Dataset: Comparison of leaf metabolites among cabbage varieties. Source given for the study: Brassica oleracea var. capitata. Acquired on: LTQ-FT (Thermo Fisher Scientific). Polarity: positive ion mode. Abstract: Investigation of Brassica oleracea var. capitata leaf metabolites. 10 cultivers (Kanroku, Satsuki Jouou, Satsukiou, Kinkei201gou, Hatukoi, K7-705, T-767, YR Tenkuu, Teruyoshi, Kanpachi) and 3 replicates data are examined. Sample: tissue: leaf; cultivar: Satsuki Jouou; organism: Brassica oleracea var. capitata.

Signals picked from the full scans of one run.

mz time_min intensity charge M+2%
834.908 32.11 1.0e4 - -
378.050 32.11 5.4e3 - -
843.453 32.15 1.4e4 - -
811.440 32.15 7.2e3 - -
1101.768 32.15 6.6e3 - -
249.206 32.18 1.8e4 - -
540.621 32.18 7.8e3 - -
379.045 32.18 5.8e3 - -
610.296 32.21 1.4e4 - -
611.287 32.25 4.8e4 1 -
810.954 32.25 7.9e3 - -
1123.749 32.25 5.9e3 - -
223.548 32.28 1.2e4 - -
657.264 32.28 8.4e3 - -
1123.717 32.31 1.3e4 - -
664.491 32.31 1.2e4 - -
1121.731 32.34 1.7e4 - -
315.093 32.34 1.2e4 - -
236.177 32.34 6.7e3 - -
610.189 32.34 4.9e3 - -
224.185 32.38 1.6e4 - -
540.928 32.41 9.6e3 - -
249.206 32.44 1.6e4 - -
818.397 32.44 1.3e4 - -
540.604 32.48 1.1e4 - -
224.185 32.51 1.3e4 - -
819.415 32.51 8.9e3 - -
1126.684 32.55 1.2e4 - -
249.206 32.58 2.2e4 - -
223.544 32.58 7.8e3 - -
811.401 32.61 3.1e4 - -
309.997 32.61 1.4e4 - -
379.045 32.61 7.3e3 - -
378.017 32.65 8.9e3 - -
382.029 32.71 2.2e4 - -
640.286 32.71 9.4e3 - -
308.000 32.74 2.0e4 - -
381.035 32.77 3.2e4 - -
657.265 32.77 9.1e3 - -
199.029 32.77 8.4e3 - -
495.113 32.81 2.0e4 - -
1119.767 32.81 9.3e3 - -
267.236 32.81 9.2e3 - -
235.165 32.81 6.8e3 - -
727.386 32.81 5.4e3 - -
810.954 32.88 9.2e3 - -
611.264 32.88 8.2e3 - -
727.330 32.88 8.1e3 - -
728.366 32.91 9.7e3 - -
810.900 32.94 5.0e4 - -
382.029 32.94 1.9e4 - -
249.206 32.94 1.9e4 - -
1124.602 32.94 9.3e3 - -
376.020 32.94 6.7e3 - -
239.211 32.97 5.8e3 - -
551.351 33.01 2.4e4 - -
708.468 33.01 1.1e4 - -
724.491 33.01 1.0e4 - -
811.919 33.08 3.7e4 - -
850.544 33.08 1.1e4 - -
836.536 33.08 1.1e4 - -
664.491 33.11 1.1e4 - -
726.376 33.11 7.7e3 - -
266.235 33.11 6.4e3 - -
382.029 33.14 2.3e4 - -
315.093 33.14 1.5e4 - -
381.035 33.21 2.9e4 - -
540.604 33.24 1.2e4 - -
612.289 33.27 1.2e4 - -
198.185 33.27 1.2e4 - -
726.344 33.27 9.3e3 - -
1126.686 33.30 9.6e3 - -
810.453 33.40 1.5e4 - -
224.185 33.40 1.4e4 - -
608.267 33.40 1.2e4 - -
812.421 33.40 1.1e4 - -
540.928 33.44 8.7e3 - -
1118.795 33.44 7.3e3 - -
309.997 33.47 2.0e4 - -
308.000 33.47 1.9e4 - -
695.465 33.47 8.8e3 - -
249.206 33.51 1.8e4 - -
1123.718 33.54 1.1e4 - -
142.097 33.57 1.2e4 - -
241.074 33.57 1.2e4 - -
469.362 33.57 8.2e3 - -
811.919 33.60 3.7e4 - -
1104.705 33.60 1.3e4 - -
545.942 33.60 1.1e4 3 -
382.036 33.60 5.4e3 - -
541.281 33.64 3.3e4 - -
610.260 33.64 2.7e4 - -
223.554 33.64 9.2e3 - -
382.029 33.67 2.9e4 - -
316.282 33.70 3.0e4 - -
316.278 33.70 2.3e4 - -
727.328 33.70 6.3e3 - -
728.366 33.73 1.3e4 - -
726.376 33.73 1.2e4 - -
726.388 33.73 6.4e3 - -
